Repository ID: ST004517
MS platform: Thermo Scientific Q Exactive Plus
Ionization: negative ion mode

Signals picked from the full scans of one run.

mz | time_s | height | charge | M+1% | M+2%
627.247 | 685 | 8.7e4 | 1 | 43 | -
467.212 | 686 | 8.9e5 | 1 | 27 | -
375.186 | 686 | 8.8e5 | 1 | 20 | 4
445.115 | 686 | 7.8e5 | 1 | 25 | -
492.334 | 686 | 3.0e5 | 1 | 36 | -
726.304 | 686 | 1.0e5 | 2 | 58 | -
257.083 | 687 | 8.5e5 | 1 | 17 | -
239.093 | 687 | 8.3e5 | 1 | 11 | -
301.203 | 687 | 3.8e5 | 1 | 16 | -
414.233 | 687 | 2.3e5 | 1 | 24 | -
576.316 | 687 | 8.7e4 | 1 | 52 | -
510.254 | 688 | 2.5e5 | 1 | 29 | -
555.312 | 688 | 1.9e5 | 1 | 26 | -
566.317 | 688 | 1.4e5 | 1 | 58 | -
583.313 | 689 | 7.1e5 | 1 | 32 | -
467.266 | 689 | 2.0e5 | 1 | 23 | -
359.162 | 689 | 1.5e5 | 1 | 20 | -
416.248 | 690 | 1.3e5 | - | - | -
531.301 | 690 | 8.0e5 | 1 | 33 | 4
483.207 | 690 | 3.6e5 | 1 | 30 | -
527.324 | 690 | 3.3e5 | 1 | 32 | -
91.004 | 690 | 2.2e5 | - | - | -
421.260 | 690 | 1.9e5 | 1 | 28 | -
747.419 | 690 | 1.6e5 | - | - | -
544.314 | 690 | 1.3e5 | - | - | -
654.311 | 690 | 1.1e5 | 1 | 41 | -
789.452 | 690 | 8.7e4 | 1 | 44 | -
1139.698 | 690 | 1.1e6 | 1 | 69 | 27
637.321 | 690 | 1.1e6 | 1 | 36 | 10
632.330 | 690 | 1.0e6 | 1 | 35 | 8
654.351 | 690 | 6.5e5 | 1 | 40 | 8
605.313 | 690 | 2.2e5 | 1 | 43 | 46
552.137 | 690 | 2.1e5 | 1 | 30 | -
623.254 | 690 | 1.7e5 | 1 | 31 | -
669.259 | 690 | 1.5e5 | 1 | 43 | -
97.439 | 690 | 1.4e5 | - | - | -
1161.681 | 690 | 1.2e5 | 1 | 81 | -
676.332 | 690 | 1.2e5 | 1 | 41 | -
343.213 | 690 | 1.1e5 | 1 | 28 | -
479.302 | 690 | 1.0e5 | 1 | 38 | -
705.309 | 690 | 9.7e4 | 1 | 35 | -
489.141 | 691 | 4.4e5 | 1 | 32 | -
440.277 | 691 | 3.3e5 | - | - | -
701.377 | 691 | 1.3e5 | 1 | 33 | -
354.156 | 691 | 8.9e4 | - | - | -
513.344 | 691 | 9.1e5 | 1 | 30 | 7
423.288 | 691 | 7.5e5 | 1 | 25 | -
116.929 | 691 | 5.0e5 | - | - | -
572.326 | 691 | 2.5e5 | 1 | 43 | -
462.298 | 691 | 1.5e5 | 1 | 26 | -
527.226 | 691 | 1.4e5 | - | - | -
359.271 | 691 | 1.0e5 | - | - | -
442.282 | 691 | 9.7e4 | - | - | -
497.313 | 692 | 6.5e5 | 1 | 25 | -
301.156 | 692 | 6.4e5 | 1 | 18 | -
615.339 | 692 | 2.2e5 | - | - | -
403.250 | 692 | 2.2e5 | 1 | 27 | -
449.255 | 692 | 1.8e5 | 1 | 29 | -
464.302 | 693 | 8.5e5 | 1 | 37 | -
425.201 | 693 | 2.6e5 | 1 | 23 | -
587.205 | 693 | 2.0e5 | 1 | 34 | 8
497.349 | 693 | 1.8e5 | 1 | 32 | -
440.212 | 693 | 2.3e5 | 1 | 32 | -
420.243 | 693 | 1.9e5 | 1 | 24 | -
427.319 | 693 | 1.4e5 | - | - | -
509.313 | 693 | 1.3e5 | 1 | 35 | -
621.296 | 693 | 1.0e5 | 1 | 39 | -
371.292 | 694 | 4.2e5 | 1 | 22 | -
448.308 | 694 | 2.2e5 | 1 | 30 | -
511.329 | 694 | 1.7e5 | 1 | 32 | -
525.308 | 694 | 8.8e4 | 1 | 27 | -
459.094 | 694 | 3.5e5 | 1 | 24 | -
503.339 | 694 | 1.1e5 | 1 | 32 | -
549.345 | 694 | 9.7e4 | - | - | -
537.215 | 694 | 9.5e4 | 1 | 32 | -
452.303 | 695 | 3.7e5 | 1 | 31 | -
533.167 | 695 | 3.3e5 | 1 | 29 | -
324.219 | 695 | 2.8e5 | 1 | 22 | -
287.223 | 695 | 6.9e5 | 1 | 18 | -
287.093 | 695 | 2.1e5 | 1 | 17 | -
503.120 | 695 | 2.1e5 | 1 | 28 | -
495.334 | 695 | 1.2e5 | 1 | 35 | -
715.392 | 695 | 9.4e4 | 1 | 38 | -
621.274 | 695 | 8.7e4 | 1 | 41 | -
481.318 | 696 | 7.9e5 | 1 | 32 | -
523.329 | 696 | 2.0e5 | - | - | -
400.271 | 696 | 1.1e5 | - | - | -
511.274 | 696 | 9.5e4 | 1 | 32 | -
301.156 | 697 | 5.7e5 | 1 | 19 | -
610.361 | 697 | 3.8e5 | 1 | 35 | -
229.145 | 697 | 3.0e5 | - | - | -
551.306 | 697 | 1.7e5 | 1 | 40 | -
549.126 | 697 | 1.2e5 | - | - | -
537.326 | 697 | 8.6e4 | 1 | 26 | -
146.966 | 697 | 1.1e6 | - | - | -
561.319 | 697 | 6.7e5 | 1 | 33 | -
549.356 | 697 | 3.5e5 | 1 | 33 | -
497.349 | 697 | 3.3e5 | 1 | 28 | -
577.194 | 697 | 2.8e5 | 1 | 27 | -
451.271 | 697 | 2.1e5 | 1 | 26 | -
406.042 | 697 | 1.9e5 | - | - | -
405.265 | 697 | 1.3e5 | 1 | 24 | -
444.243 | 697 | 1.1e5 | - | - | -
411.034 | 697 | 1.1e5 | - | - | -
475.268 | 698 | 7.1e5 | 1 | 29 | -
815.592 | 698 | 5.8e5 | - | - | -
667.364 | 698 | 2.8e5 | 1 | 33 | -
470.276 | 698 | 2.6e5 | - | - | -
553.212 | 698 | 1.9e5 | - | - | -
427.216 | 698 | 1.7e5 | 1 | 26 | -
443.257 | 698 | 1.5e5 | - | - | -
796.344 | 698 | 9.5e4 | - | - | -
513.290 | 699 | 8.6e5 | 1 | 29 | -
492.297 | 699 | 3.4e5 | - | - | -
547.147 | 699 | 2.1e5 | 1 | 33 | -
492.334 | 699 | 1.9e5 | 1 | 40 | -
442.281 | 699 | 1.7e5 | 1 | 29 | -
507.206 | 699 | 9.3e4 | - | - | -
307.119 | 700 | 1.1e6 | 1 | 16 | -
621.220 | 700 | 2.6e5 | 1 | 34 | -
637.178 | 700 | 1.0e5 | - | - | -
513.344 | 701 | 9.9e5 | 1 | 33 | 6
101.981 | 701 | 4.4e5 | - | - | -
124.002 | 701 | 1.7e5 | - | - | -
328.163 | 701 | 1.2e5 | 2 | 42 | -
84.991 | 701 | 1.2e5 | - | - | -
491.264 | 701 | 1.1e5 | - | - | -
621.295 | 701 | 1.0e5 | - | - | -
469.281 | 701 | 3.8e5 | - | - | -
414.233 | 701 | 2.9e5 | - | - | -
523.328 | 701 | 2.2e5 | 1 | 35 | -
589.304 | 701 | 2.1e5 | 1 | 38 | -
665.246 | 701 | 2.0e5 | 1 | 35 | -
168.987 | 701 | 1.0e5 | - | - | -
711.251 | 702 | 9.3e5 | 1 | 36 | 9
615.376 | 702 | 6.6e5 | 1 | 38 | 9
439.271 | 702 | 3.9e5 | 1 | 25 | -
591.172 | 702 | 2.0e5 | 1 | 32 | -
465.323 | 702 | 1.4e5 | 1 | 32 | -
430.118 | 702 | 1.3e5 | - | - | -
681.204 | 702 | 1.0e5 | 1 | 29 | -
257.176 | 703 | 2.4e5 | - | - | -
485.222 | 703 | 2.3e5 | 1 | 23 | -
709.272 | 703 | 1.6e5 | - | - | -
796.345 | 703 | 1.1e5 | - | - | -
443.210 | 703 | 8.7e4 | - | - | -
755.300 | 704 | 8.9e5 | 1 | 37 | 12
497.349 | 704 | 7.1e5 | 1 | 32 | 6
478.318 | 704 | 3.9e5 | 1 | 35 | -
554.316 | 704 | 3.6e5 | 1 | 35 | -
635.199 | 704 | 1.8e5 | 1 | 29 | -
116.929 | 704 | 6.3e5 | - | - | -
399.222 | 704 | 4.8e5 | 1 | 21 | -
753.321 | 704 | 1.5e5 | - | - | -
207.919 | 704 | 1.2e5 | - | - | -
799.327 | 705 | 6.4e5 | 1 | 41 | 13
463.307 | 705 | 3.0e5 | 1 | 30 | -
629.390 | 705 | 1.7e5 | 1 | 43 | -
495.334 | 706 | 3.6e5 | 1 | 29 | -
511.329 | 706 | 1.9e5 | 1 | 36 | -
797.348 | 706 | 1.3e5 | 1 | 39 | -
221.082 | 706 | 1.3e5 | - | - | -
515.306 | 706 | 9.6e4 | - | - | -
843.379 | 706 | 6.6e5 | 1 | 39 | 9
289.071 | 706 | 4.4e5 | 1 | 11 | -
615.376 | 706 | 4.4e5 | 1 | 39 | -
342.175 | 706 | 3.6e5 | 1 | 19 | -
413.201 | 706 | 1.8e5 | - | - | -
341.198 | 706 | 1.8e5 | - | - | -
679.225 | 706 | 1.5e5 | 1 | 40 | -
281.094 | 706 | 1.2e5 | - | - | -
841.400 | 706 | 1.0e5 | - | - | -
468.261 | 707 | 8.1e5 | 1 | 23 | -
531.301 | 707 | 7.4e5 | 1 | 35 | -
887.408 | 707 | 6.0e5 | 1 | 40 | 13
441.242 | 707 | 5.9e5 | 1 | 20 | 27
505.190 | 707 | 5.6e5 | 1 | 26 | -
833.544 | 707 | 5.3e5 | 1 | 50 | -
506.349 | 707 | 4.3e5 | 1 | 29 | -
490.244 | 707 | 3.8e5 | 1 | 25 | -
329.234 | 707 | 3.2e5 | - | - | -
554.349 | 707 | 3.0e5 | 1 | 42 | -
551.196 | 707 | 2.5e5 | 1 | 31 | 45
512.264 | 707 | 1.8e5 | 1 | 43 | -
529.285 | 707 | 1.6e5 | 1 | 34 | -
723.252 | 707 | 1.6e5 | 1 | 42 | -
469.318 | 707 | 1.4e5 | - | - | -
541.241 | 707 | 1.1e5 | 1 | 16 | -
515.270 | 707 | 1.1e5 | 1 | 33 | -
885.429 | 707 | 1.1e5 | - | - | -
546.193 | 707 | 1.0e5 | - | - | -
813.306 | 707 | 9.8e4 | 1 | 33 | -
577.323 | 707 | 9.2e4 | - | - | -
101.318 | 707 | 9.1e4 | - | - | -
781.411 | 707 | 8.7e4 | 1 | 40 | -
931.437 | 708 | 5.1e5 | 1 | 47 | 17
427.216 | 708 | 4.8e5 | - | - | -
655.407 | 708 | 2.6e5 | 1 | 34 | -
397.260 | 708 | 1.6e5 | - | - | -
767.300 | 708 | 1.4e5 | 1 | 39 | -
